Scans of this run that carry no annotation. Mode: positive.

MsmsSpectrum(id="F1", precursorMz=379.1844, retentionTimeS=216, peaks=[(120.0845, 41), (137.1443, 21), (147.0448, 29), (149.1316, 25), (166.0526, 165), (167.0186, 28), (167.0585, 31), (178.0523, 222), (179.0523, 26), (192.0694, 27), (193.0712, 22), (204.0614, 56), (220.0333, 22), (220.0626, 51), (220.0976, 999), (221.1038, 126), (222.0759, 40), (232.0598, 38), (234.1132, 439), (235.1161, 76), (239.1346, 21), (319.1567, 28), (377.2263, 35)])

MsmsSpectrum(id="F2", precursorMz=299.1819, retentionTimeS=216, peaks=[(130.0808, 71), (131.0229, 50), (143.1202, 46), (145.0322, 54), (145.1039, 80), (150.0222, 48), (162.0764, 53), (166.0420, 49), (184.9890, 47), (197.1044, 54), (201.1291, 50), (204.0730, 48), (220.0885, 49), (224.0689, 51), (228.1142, 51), (229.0749, 123), (231.0942, 50), (233.0650, 53), (239.0502, 49), (256.0156, 57), (257.0682, 138), (264.0908, 55), (265.0431, 50), (269.0644, 53), (275.0755, 155), (281.1664, 86), (297.1390, 57), (299.1827, 999)])

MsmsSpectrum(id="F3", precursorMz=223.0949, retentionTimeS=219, peaks=[(109.1060, 203), (110.1076, 147), (111.0872, 187), (119.0871, 299), (120.0886, 170), (131.0932, 126), (131.9801, 140), (134.0767, 128), (134.1078, 261), (137.1153, 266), (141.0753, 177), (143.0521, 131), (143.1216, 147), (147.0816, 464), (149.0896, 142), (150.0935, 915), (152.1103, 229), (153.0288, 124), (166.0469, 126), (176.0703, 128), (178.1253, 177), (180.0420, 182), (194.0789, 411), (195.0906, 999), (196.0903, 154), (206.1244, 145), (207.0909, 126), (209.0995, 142)])

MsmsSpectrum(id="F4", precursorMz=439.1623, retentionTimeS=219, peaks=[(105.0722, 108), (115.0455, 99), (130.0654, 98), (136.0630, 68), (141.0544, 77), (158.1114, 77), (159.0657, 98), (161.0944, 73), (177.0547, 70), (178.1287, 96), (181.0454, 75), (185.1378, 68), (191.0756, 72), (197.0877, 88), (219.0825, 68), (221.0543, 96), (237.1200, 125), (239.0617, 226), (239.1385, 130), (242.9953, 70), (245.0975, 89), (257.0708, 210), (275.0483, 68), (275.0798, 999), (276.1061, 68), (280.1198, 71), (346.2035, 71), (401.0589, 113)])

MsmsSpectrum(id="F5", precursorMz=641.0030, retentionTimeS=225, peaks=[(95.0664, 81), (134.1117, 79), (136.0812, 126), (178.1598, 76), (213.1287, 81), (219.1351, 101), (227.1469, 87), (247.1376, 81), (289.1856, 76), (297.1247, 90), (308.2065, 85), (311.1365, 79), (319.1814, 80), (323.1792, 76), (363.1546, 106), (441.2534, 92), (445.2384, 77), (455.9667, 79), (458.2452, 124), (465.0262, 77), (508.2708, 84), (524.8149, 106), (528.1818, 92), (602.0278, 999), (603.0300, 84), (617.2751, 90), (622.0499, 87), (641.0093, 204)])

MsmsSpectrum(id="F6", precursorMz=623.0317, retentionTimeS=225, peaks=[(287.9469, 44), (289.9428, 68), (290.9287, 39), (291.9365, 43), (329.9584, 43), (331.9522, 117), (333.9477, 44), (351.9592, 83), (353.9535, 48), (373.9608, 41), (391.9725, 36), (393.9694, 235), (395.9671, 42), (413.9743, 142), (415.9717, 142), (455.9860, 189), (457.9815, 64), (475.9924, 232), (477.9891, 395), (478.9868, 39), (540.0052, 999), (541.0078, 105), (558.0153, 336), (623.0311, 970)])

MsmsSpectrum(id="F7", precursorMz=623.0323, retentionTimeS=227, peaks=[(125.9949, 47), (269.9377, 42), (287.9474, 47), (289.9428, 66), (291.9388, 39), (331.9535, 114), (333.9489, 39), (351.9586, 93), (352.9431, 38), (353.9547, 51), (373.9633, 39), (391.9731, 36), (393.9697, 230), (395.9668, 37), (413.9769, 147), (415.9712, 142), (455.9874, 196), (457.9819, 70), (475.9931, 214), (477.9884, 395), (478.9876, 45), (540.0054, 999), (541.0089, 129), (558.0151, 346), (559.0191, 43), (623.0316, 905)])

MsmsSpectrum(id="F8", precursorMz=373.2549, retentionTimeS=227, peaks=[(100.1173, 37), (135.0830, 35), (137.0120, 25), (142.0548, 31), (143.0081, 35), (156.9996, 29), (168.1430, 38), (186.0941, 26), (196.1338, 38), (196.9676, 32), (199.1128, 27), (204.0645, 54), (228.1988, 37), (231.1519, 23), (233.1501, 26), (245.9288, 26), (247.9347, 31), (257.1605, 25), (273.0581, 24), (275.1936, 24), (290.9292, 25), (300.9759, 28), (301.0410, 29), (306.1135, 27), (309.9420, 43), (313.9414, 36), (355.9538, 24), (373.2541, 999)])

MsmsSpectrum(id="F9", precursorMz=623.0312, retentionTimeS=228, peaks=[(269.9376, 42), (287.9477, 42), (289.9425, 71), (290.9268, 40), (291.9386, 38), (329.9563, 37), (331.9527, 117), (351.9592, 89), (353.9548, 49), (373.9626, 40), (393.9689, 203), (395.9661, 39), (413.9755, 137), (415.9710, 135), (455.9859, 214), (457.9812, 64), (475.9925, 225), (477.9879, 388), (478.9850, 43), (540.0049, 999), (541.0080, 125), (558.0161, 318), (559.0203, 43), (623.0322, 933)])

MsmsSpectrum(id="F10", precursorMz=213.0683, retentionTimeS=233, peaks=[(130.0717, 34), (144.0485, 23), (157.0792, 40), (158.0626, 71), (185.0727, 999), (186.0575, 271), (187.0587, 43), (196.0366, 20), (213.0665, 833)])

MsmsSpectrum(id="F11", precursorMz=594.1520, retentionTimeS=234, peaks=[(109.1052, 20), (119.0499, 32), (147.0473, 189), (153.0683, 23), (160.1012, 30), (169.1005, 21), (189.1292, 28), (196.0422, 22), (203.0867, 26), (214.0551, 66), (215.0667, 25), (231.0770, 605), (232.0761, 41), (245.0414, 50), (287.0550, 98), (336.0873, 197), (337.0912, 31), (364.0807, 999), (365.0841, 271), (366.0873, 52)])

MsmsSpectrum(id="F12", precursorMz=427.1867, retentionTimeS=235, peaks=[(178.0524, 502), (179.0539, 67), (192.0672, 170), (193.0705, 23), (202.1062, 25), (203.0725, 26), (204.0639, 25), (213.0833, 21), (218.0456, 37), (233.0712, 24), (234.0743, 45), (234.1127, 999), (235.1149, 119), (236.0556, 46), (262.1092, 29), (266.0811, 52)])

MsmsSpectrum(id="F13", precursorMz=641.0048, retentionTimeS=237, peaks=[(116.0771, 207), (149.0605, 178), (199.0605, 133), (215.0770, 122), (223.1278, 120), (238.0882, 139), (250.1473, 124), (257.1478, 141), (263.1546, 145), (266.0820, 270), (340.1426, 130), (361.2252, 128), (393.9905, 131), (404.2212, 141), (468.2701, 126), (481.2874, 153), (483.2632, 124), (488.1779, 124), (496.2542, 156), (499.1439, 130), (518.0006, 126), (526.2859, 124), (531.1767, 122), (582.0565, 145), (602.0236, 999), (603.0328, 166), (604.0147, 130), (641.0054, 255)])

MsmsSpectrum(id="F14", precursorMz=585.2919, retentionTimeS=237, peaks=[(116.0792, 45), (169.0873, 50), (171.1260, 67), (178.0525, 107), (184.0784, 72), (187.1094, 45), (196.1434, 57), (202.1299, 45), (213.1240, 999), (214.1298, 153), (217.1398, 55), (228.0862, 48), (232.0971, 832), (233.0671, 70), (233.1024, 218), (234.0820, 56), (234.1119, 539), (235.1147, 141), (248.9798, 51), (317.1665, 53), (317.1917, 72), (329.9516, 47), (345.1772, 53), (397.1907, 52), (397.2351, 50), (475.9964, 103), (496.0067, 49), (558.0117, 296)])

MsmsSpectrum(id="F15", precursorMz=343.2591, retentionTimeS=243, peaks=[(101.0292, 66), (107.0550, 111), (107.0899, 69), (111.0491, 84), (112.1151, 69), (128.1128, 68), (138.0817, 89), (142.1223, 66), (144.9683, 76), (145.0672, 72), (156.1891, 98), (166.1619, 143), (167.1616, 102), (171.0791, 78), (171.1172, 66), (172.1267, 93), (180.0784, 71), (184.1317, 74), (184.1728, 999), (185.1729, 226), (191.1047, 66), (197.1037, 68), (236.0967, 71), (243.0956, 71), (278.2048, 66), (285.0005, 66), (311.0543, 110), (313.1967, 67)])

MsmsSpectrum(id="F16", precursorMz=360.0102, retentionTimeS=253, peaks=[(114.1313, 57), (121.0999, 54), (123.1199, 60), (130.1210, 53), (131.1293, 58), (132.0447, 47), (142.1235, 75), (147.1200, 66), (149.0517, 48), (156.1426, 91), (189.0200, 52), (198.1866, 999), (199.1077, 61), (199.1908, 485), (205.1654, 71), (211.1463, 85), (221.1842, 54), (243.0726, 46), (244.1416, 65), (245.1495, 66), (248.0889, 77), (259.1397, 50), (267.1191, 61), (271.0998, 48), (283.1662, 121), (309.1555, 61), (313.1017, 49), (327.1411, 68)])

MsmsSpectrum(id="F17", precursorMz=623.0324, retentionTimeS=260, peaks=[(269.9346, 42), (287.9478, 42), (289.9428, 80), (290.9291, 43), (291.9373, 51), (331.9522, 144), (333.9481, 42), (351.9593, 92), (353.9536, 51), (373.9641, 48), (393.9689, 232), (395.9669, 39), (413.9746, 146), (415.9711, 153), (455.9858, 201), (457.9839, 68), (475.9919, 227), (477.9886, 394), (478.9854, 38), (540.0051, 999), (541.0073, 110), (558.0159, 336), (559.0186, 40), (623.0317, 944)])

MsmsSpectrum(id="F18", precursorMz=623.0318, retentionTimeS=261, peaks=[(289.9420, 54), (329.9569, 39), (331.9529, 127), (351.9596, 69), (353.9536, 42), (393.9698, 202), (413.9765, 137), (415.9718, 150), (455.9859, 172), (457.9836, 58), (475.9930, 191), (477.9891, 360), (478.9838, 42), (540.0059, 947), (541.0070, 104), (558.0163, 317), (623.0328, 999)])

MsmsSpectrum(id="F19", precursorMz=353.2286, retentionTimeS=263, peaks=[(120.0469, 66), (139.0883, 63), (149.1369, 84), (171.1203, 56), (177.1696, 63), (181.0978, 66), (181.1303, 209), (194.0923, 71), (196.1353, 58), (207.0661, 62), (215.0309, 88), (225.1623, 63), (235.1340, 62), (240.1493, 59), (241.9385, 73), (247.0780, 63), (254.0996, 70), (270.0696, 69), (271.9467, 58), (276.1685, 58), (278.2281, 70), (287.1062, 58), (295.2128, 62), (299.0873, 63), (319.1272, 62), (331.9557, 66), (332.9590, 69), (353.2285, 999)])

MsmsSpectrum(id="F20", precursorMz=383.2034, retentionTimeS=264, peaks=[(122.0239, 82), (123.1172, 82), (139.0810, 55), (146.0320, 62), (150.0626, 56), (151.0718, 99), (160.0810, 71), (173.0450, 62), (176.0345, 58), (179.1069, 104), (191.1099, 76), (202.1066, 89), (209.0769, 79), (210.0866, 588), (211.0937, 296), (216.1223, 57), (219.0089, 57), (227.0577, 59), (233.0499, 57), (236.1250, 70), (239.0960, 106), (245.0473, 96), (245.0706, 87), (255.0878, 53), (295.1161, 999), (296.1183, 206), (339.2634, 54), (355.2760, 57)])

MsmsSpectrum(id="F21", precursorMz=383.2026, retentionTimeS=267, peaks=[(96.0293, 46), (98.1094, 66), (109.0236, 57), (123.0861, 57), (145.0513, 44), (152.0734, 45), (161.0580, 76), (161.0994, 57), (162.0808, 54), (167.0047, 50), (194.1479, 49), (195.0980, 63), (196.1364, 44), (198.0568, 59), (199.0417, 77), (202.1066, 75), (209.0802, 94), (210.0877, 999), (211.0972, 116), (220.1076, 47), (225.1103, 85), (265.9311, 47), (289.0419, 50), (295.1141, 797), (296.1222, 104), (324.1807, 45), (349.2283, 49), (383.1999, 86)])

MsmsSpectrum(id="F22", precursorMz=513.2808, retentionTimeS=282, peaks=[(136.0852, 58), (145.1058, 58), (149.0649, 52), (155.1440, 52), (159.1120, 52), (170.0603, 59), (175.0988, 53), (185.1334, 62), (195.1330, 53), (199.1506, 96), (212.0632, 67), (227.1413, 70), (229.1334, 54), (231.0966, 54), (242.0440, 59), (247.0900, 76), (265.1400, 57), (267.1259, 75), (310.1319, 72), (363.1398, 62), (371.2274, 89), (387.2148, 457), (388.2055, 99), (455.2361, 54), (455.2807, 123), (476.2270, 53), (511.3019, 58), (513.2817, 999)])

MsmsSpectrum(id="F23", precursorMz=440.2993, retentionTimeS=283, peaks=[(107.0910, 34), (109.0705, 46), (119.0907, 75), (152.1129, 120), (153.1110, 33), (168.1014, 38), (175.1113, 38), (177.1293, 41), (180.1034, 316), (181.1056, 69), (194.1216, 119), (198.1146, 457), (199.1189, 48), (202.1141, 33), (208.1009, 55), (214.1260, 116), (216.1212, 58), (226.1095, 45), (236.1651, 999), (237.1684, 174), (244.1188, 110), (254.1754, 822), (255.1812, 109), (272.1866, 75), (300.1795, 402), (301.1835, 64), (302.1874, 37), (321.0542, 50)])

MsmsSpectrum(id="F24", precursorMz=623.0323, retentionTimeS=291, peaks=[(269.9375, 49), (287.9489, 48), (289.9442, 76), (290.9276, 44), (291.9392, 42), (329.9561, 39), (331.9529, 121), (351.9601, 86), (353.9554, 44), (373.9624, 49), (393.9701, 229), (395.9669, 38), (413.9766, 142), (415.9724, 145), (455.9872, 200), (457.9809, 72), (475.9932, 236), (477.9892, 427), (478.9830, 49), (540.0063, 999), (541.0089, 114), (558.0174, 367), (559.0181, 39), (623.0319, 941)])

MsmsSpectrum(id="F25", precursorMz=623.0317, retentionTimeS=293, peaks=[(289.9451, 65), (290.9282, 37), (329.9577, 46), (331.9540, 111), (351.9599, 94), (353.9565, 43), (373.9639, 46), (393.9705, 221), (395.9661, 54), (413.9762, 151), (415.9721, 120), (455.9865, 198), (457.9820, 62), (475.9933, 225), (477.9883, 403), (478.9882, 46), (540.0056, 991), (541.0110, 113), (558.0161, 342), (559.0201, 40), (623.0325, 999)])

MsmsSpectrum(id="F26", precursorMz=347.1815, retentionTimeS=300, peaks=[(97.0717, 63), (101.0406, 53), (107.1293, 59), (110.0622, 50), (111.0850, 68), (119.0519, 88), (122.0996, 53), (145.0527, 62), (147.1171, 47), (149.0988, 61), (163.0759, 69), (171.0746, 50), (192.1140, 51), (207.1036, 262), (211.0386, 57), (219.0244, 55), (242.2009, 57), (248.1379, 49), (257.0801, 56), (257.9194, 48), (262.1491, 119), (285.1945, 48), (289.1038, 52), (292.2599, 56), (301.1474, 100), (303.1679, 57), (345.1645, 80), (347.1800, 999)])

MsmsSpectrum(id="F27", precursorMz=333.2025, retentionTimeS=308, peaks=[(102.1013, 24), (105.0750, 41), (107.0889, 32), (111.9789, 30), (120.0819, 30), (123.1198, 49), (124.1252, 24), (131.0867, 24), (133.1070, 26), (175.0316, 28), (181.1499, 26), (183.1171, 32), (201.1285, 28), (202.1086, 31), (205.0775, 33), (223.0718, 27), (231.2106, 29), (245.0779, 33), (246.0714, 31), (273.1147, 23), (278.2202, 54), (294.1853, 33), (305.1057, 26), (315.1919, 44), (317.2031, 52), (331.1514, 25), (331.1859, 48), (333.2041, 999)])

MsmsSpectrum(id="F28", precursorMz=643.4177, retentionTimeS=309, peaks=[(331.1887, 37), (333.2031, 999), (334.2073, 206), (335.2182, 208), (336.2192, 39)])

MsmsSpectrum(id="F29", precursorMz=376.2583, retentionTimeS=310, peaks=[(125.0752, 17), (126.0588, 20), (191.1194, 8), (208.1455, 36), (209.1296, 171), (210.1288, 17), (218.1293, 70), (219.1146, 23), (274.1909, 12), (275.1750, 93), (276.1783, 15), (292.2015, 251), (293.1871, 156), (294.1897, 24), (302.1855, 283), (303.1884, 49), (343.2241, 8), (358.2476, 29), (376.2581, 999)])

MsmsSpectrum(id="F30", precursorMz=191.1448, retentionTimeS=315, peaks=[(103.0583, 116), (105.0432, 20), (105.0767, 98), (107.0545, 999), (108.0561, 76), (110.9788, 27), (115.0535, 25), (117.0749, 33), (119.0551, 30), (121.0680, 420), (128.0633, 46), (131.0512, 98), (131.0897, 64), (131.9641, 21), (132.0607, 67), (133.0687, 35), (134.0686, 39), (135.0835, 135), (143.0898, 34), (144.0505, 23), (145.0683, 27), (146.0760, 64), (149.0951, 67), (150.0932, 41), (159.0832, 27), (161.0997, 87), (173.0422, 21), (187.0301, 34)])

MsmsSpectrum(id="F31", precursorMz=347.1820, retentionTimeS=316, peaks=[(95.0537, 53), (105.0775, 57), (106.0051, 66), (110.9809, 58), (133.0960, 78), (145.0753, 51), (165.0917, 50), (195.0712, 51), (202.1160, 57), (203.0531, 46), (215.0600, 48), (217.0794, 60), (229.0686, 62), (247.0944, 57), (247.1303, 89), (255.1003, 48), (257.1605, 50), (258.1195, 55), (261.1140, 342), (262.1177, 95), (269.0732, 59), (275.0833, 60), (285.0752, 48), (331.1629, 51), (338.1471, 48), (339.1083, 49), (339.1788, 48), (347.1801, 999)])

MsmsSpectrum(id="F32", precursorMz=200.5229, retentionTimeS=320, peaks=[(105.0756, 180), (107.0559, 125), (123.1231, 81), (127.0789, 68), (131.0903, 55), (133.0692, 357), (141.1054, 57), (143.0870, 56), (144.0569, 327), (145.0681, 703), (145.1009, 168), (146.0757, 107), (149.0577, 113), (155.0598, 76), (155.0906, 105), (158.0754, 248), (159.0826, 75), (160.0930, 68), (161.0986, 84), (171.0810, 54), (171.1277, 66), (173.0983, 999), (174.0996, 74), (175.1133, 155), (179.1134, 50), (183.0954, 57), (198.1788, 81), (198.1983, 82)])

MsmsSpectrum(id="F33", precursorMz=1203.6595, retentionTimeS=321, peaks=[(159.1237, 57), (218.0455, 54), (257.1581, 61), (261.1072, 58), (262.1094, 78), (311.2097, 60), (349.1967, 70), (352.2194, 61), (355.1885, 63), (363.1634, 52), (367.1827, 106), (371.1407, 79), (371.1750, 71), (382.2098, 64), (439.2399, 59), (486.3214, 50), (548.2021, 53), (549.2246, 52), (551.1287, 51), (577.7169, 81), (592.3331, 72), (599.5730, 53), (602.2833, 51), (603.2955, 56), (695.3096, 61), (875.4378, 64), (932.5559, 58), (1203.6553, 999)])

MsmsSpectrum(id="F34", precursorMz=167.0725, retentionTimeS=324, peaks=[(95.0545, 284), (96.0575, 38), (112.0470, 38), (121.0326, 999), (122.0062, 51), (122.0366, 144), (123.0475, 380), (124.0512, 92), (125.0539, 44), (131.0620, 35), (138.9975, 31), (139.0395, 107), (149.0610, 84), (151.0781, 94)])

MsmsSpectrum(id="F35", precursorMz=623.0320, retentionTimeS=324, peaks=[(287.9495, 46), (289.9433, 62), (311.9470, 39), (331.9543, 111), (351.9587, 65), (353.9543, 42), (393.9697, 175), (395.9640, 46), (413.9780, 119), (415.9713, 129), (455.9869, 194), (457.9828, 64), (475.9929, 216), (477.9891, 359), (478.9843, 49), (540.0052, 976), (541.0085, 126), (558.0168, 335), (559.0192, 48), (623.0317, 999)])

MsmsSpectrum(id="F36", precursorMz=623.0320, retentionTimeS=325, peaks=[(269.9368, 60), (287.9467, 44), (289.9435, 85), (290.9251, 39), (291.9368, 36), (329.9583, 42), (331.9516, 136), (333.9475, 38), (351.9600, 89), (353.9531, 47), (373.9633, 51), (393.9704, 229), (395.9632, 53), (413.9760, 142), (415.9713, 132), (455.9863, 211), (457.9813, 76), (475.9926, 223), (477.9880, 429), (478.9858, 49), (494.0035, 36), (540.0061, 999), (541.0074, 108), (558.0154, 383), (559.0190, 39), (562.2632, 35), (623.0318, 924)])

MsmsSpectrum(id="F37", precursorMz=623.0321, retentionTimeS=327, peaks=[(269.9381, 48), (287.9489, 39), (289.9437, 68), (290.9257, 41), (291.9398, 37), (331.9541, 109), (333.9509, 42), (351.9594, 85), (353.9556, 52), (373.9622, 39), (393.9695, 208), (395.9666, 47), (413.9775, 144), (415.9722, 144), (455.9863, 182), (457.9819, 63), (475.9925, 220), (477.9891, 382), (478.9854, 53), (540.0054, 999), (541.0080, 124), (558.0172, 341), (559.0207, 46), (623.0319, 960)])

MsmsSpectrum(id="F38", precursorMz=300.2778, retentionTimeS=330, peaks=[(97.1108, 73), (119.0940, 118), (140.1466, 999), (147.1241, 77), (157.0685, 76), (159.1102, 102), (202.1072, 159), (209.1492, 227), (211.1541, 136), (235.1712, 144), (236.1730, 114), (250.2534, 235), (253.1906, 103), (254.2009, 77), (255.1341, 95), (258.2795, 112), (259.1680, 77), (260.2384, 76), (261.1795, 124), (262.2464, 152), (263.7309, 91), (268.2532, 86), (275.2117, 79), (280.2636, 619), (281.2664, 421), (282.2754, 211), (284.3005, 168), (298.3087, 414)])

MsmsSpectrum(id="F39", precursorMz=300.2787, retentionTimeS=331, peaks=[(95.0930, 85), (123.1184, 160), (135.1237, 72), (140.1455, 999), (159.1253, 76), (166.0327, 74), (185.1445, 109), (189.1320, 126), (202.1048, 73), (209.1546, 199), (210.1561, 94), (235.1685, 274), (254.2889, 116), (255.2153, 74), (262.2412, 137), (263.1993, 97), (263.7376, 96), (264.2650, 104), (266.2060, 90), (270.2796, 287), (280.2618, 315), (281.2588, 73), (282.2815, 442), (282.3160, 200), (283.2768, 97), (284.2997, 255), (295.1968, 80), (298.3101, 441)])

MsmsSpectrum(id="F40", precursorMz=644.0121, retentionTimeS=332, peaks=[(313.1778, 22), (331.1866, 999), (332.1891, 390), (333.2009, 58), (335.2180, 414), (336.2202, 85), (337.2195, 29), (472.2720, 44), (602.0226, 46)])

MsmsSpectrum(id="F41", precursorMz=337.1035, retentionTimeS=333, peaks=[(96.0953, 73), (102.0970, 70), (111.1215, 67), (123.0823, 64), (135.1190, 152), (149.0595, 54), (149.1381, 49), (157.0826, 62), (159.1194, 55), (162.1063, 58), (177.1321, 73), (179.0323, 69), (179.1100, 68), (183.0999, 58), (191.1169, 49), (197.0773, 51), (202.1089, 93), (221.1672, 71), (245.0847, 49), (247.0898, 49), (254.1349, 51), (279.1935, 53), (291.2286, 86), (294.1551, 67), (323.0048, 55), (331.2153, 115), (335.2188, 832), (337.1033, 999)])

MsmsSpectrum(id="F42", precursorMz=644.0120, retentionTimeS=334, peaks=[(105.0396, 21), (149.0623, 166), (331.1895, 999), (332.1905, 174), (333.2014, 58), (335.2198, 134), (337.1035, 233), (338.1078, 57)])

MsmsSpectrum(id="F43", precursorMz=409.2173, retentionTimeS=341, peaks=[(109.1037, 56), (111.0429, 47), (145.1027, 62), (149.1362, 53), (175.0787, 57), (187.1394, 51), (191.0864, 66), (191.1487, 56), (195.0988, 51), (197.1001, 77), (213.1430, 98), (221.1165, 59), (223.0961, 94), (233.0724, 51), (240.1618, 59), (247.0710, 52), (251.0901, 999), (253.0854, 68), (255.1766, 55), (257.0685, 65), (257.1046, 70), (319.2229, 48), (335.1503, 146), (336.9380, 49), (351.1888, 46), (354.1684, 67), (393.1709, 47), (407.1832, 107)])

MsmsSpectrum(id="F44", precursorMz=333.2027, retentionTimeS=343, peaks=[(105.0351, 65), (109.0698, 41), (133.0963, 47), (140.1088, 37), (140.1465, 35), (145.1048, 65), (149.0584, 60), (154.0212, 131), (157.1091, 40), (169.0986, 36), (184.0932, 39), (184.9900, 35), (188.0800, 41), (194.0535, 36), (202.1681, 39), (206.1213, 35), (212.1034, 43), (214.0813, 39), (215.0326, 33), (215.0696, 42), (224.1233, 37), (225.0393, 34), (276.0541, 105), (277.1942, 37), (315.1599, 39), (323.2247, 39), (331.1852, 42), (333.2020, 999)])

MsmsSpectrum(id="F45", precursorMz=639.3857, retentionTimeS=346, peaks=[(331.1866, 999), (332.1909, 211), (333.2020, 142)])

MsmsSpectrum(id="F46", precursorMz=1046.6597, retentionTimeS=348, peaks=[(120.0769, 57), (136.0760, 78), (167.0834, 55), (173.1339, 56), (186.0864, 60), (200.1035, 51), (223.0733, 53), (232.0670, 67), (240.1003, 70), (242.1497, 93), (257.1232, 97), (268.1027, 54), (279.1708, 65), (282.1841, 58), (283.1755, 67), (333.1439, 51), (355.2369, 54), (369.2115, 82), (370.2088, 51), (483.2469, 67), (500.2692, 54), (513.2346, 53), (520.3433, 100), (522.2397, 53), (542.3127, 108), (908.5899, 54), (1044.6487, 67), (1046.6624, 999)])

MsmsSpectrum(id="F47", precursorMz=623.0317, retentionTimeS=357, peaks=[(269.9363, 41), (287.9460, 44), (289.9430, 65), (290.9255, 39), (329.9589, 42), (331.9519, 106), (351.9590, 96), (353.9534, 44), (373.9631, 43), (393.9682, 211), (395.9637, 43), (413.9743, 120), (415.9716, 131), (455.9856, 181), (457.9805, 59), (475.9913, 238), (477.9870, 368), (478.9837, 45), (540.0043, 999), (541.0063, 106), (558.0146, 343), (559.0194, 39), (623.0307, 981)])

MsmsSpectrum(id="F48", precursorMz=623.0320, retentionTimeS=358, peaks=[(287.9471, 40), (289.9435, 66), (329.9571, 35), (331.9529, 109), (351.9599, 83), (353.9541, 47), (373.9610, 34), (393.9682, 217), (395.9661, 41), (413.9752, 139), (415.9716, 119), (455.9845, 179), (457.9831, 62), (475.9918, 198), (477.9883, 376), (478.9815, 41), (540.0052, 953), (541.0080, 116), (558.0168, 322), (559.0204, 37), (623.0311, 999)])

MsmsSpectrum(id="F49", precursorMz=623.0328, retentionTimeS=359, peaks=[(287.9474, 38), (289.9426, 51), (290.9265, 46), (291.9368, 37), (331.9524, 93), (351.9592, 74), (353.9522, 43), (373.9632, 38), (393.9691, 222), (395.9649, 43), (413.9767, 141), (415.9709, 128), (455.9872, 174), (457.9806, 67), (475.9928, 190), (477.9879, 359), (478.9851, 45), (540.0052, 957), (541.0070, 108), (558.0168, 298), (623.0322, 999)])

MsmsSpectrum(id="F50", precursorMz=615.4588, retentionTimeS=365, peaks=[(301.2130, 124), (302.2174, 27), (319.2231, 999), (320.2280, 148), (337.2223, 27)])

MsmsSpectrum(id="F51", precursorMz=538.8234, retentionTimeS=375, peaks=[(289.1538, 24), (312.6755, 11), (338.6884, 35), (339.1894, 14), (352.1951, 19), (352.6965, 14), (355.1995, 19), (361.1967, 16), (361.6996, 12), (372.2099, 12), (381.2152, 32), (381.7173, 11), (404.7338, 16), (423.7228, 10), (438.2353, 16), (457.2637, 15), (466.2677, 22), (466.7725, 16), (467.2613, 15), (520.8123, 55), (521.3165, 35), (521.8149, 17), (529.8171, 272), (530.3190, 139), (530.8212, 57), (531.3240, 11), (536.6121, 18), (538.8233, 999)])

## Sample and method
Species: Trachymyrmex septentrionalis fungus garden with Trichoderma
Instrument: impact
Study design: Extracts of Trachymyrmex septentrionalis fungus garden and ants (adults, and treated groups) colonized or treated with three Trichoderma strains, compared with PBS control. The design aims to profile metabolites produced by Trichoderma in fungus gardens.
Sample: material: fungus garden; extract: dichloromethane-methanol 2:1; treatment: Trichoderma sp. JKS1921
Project: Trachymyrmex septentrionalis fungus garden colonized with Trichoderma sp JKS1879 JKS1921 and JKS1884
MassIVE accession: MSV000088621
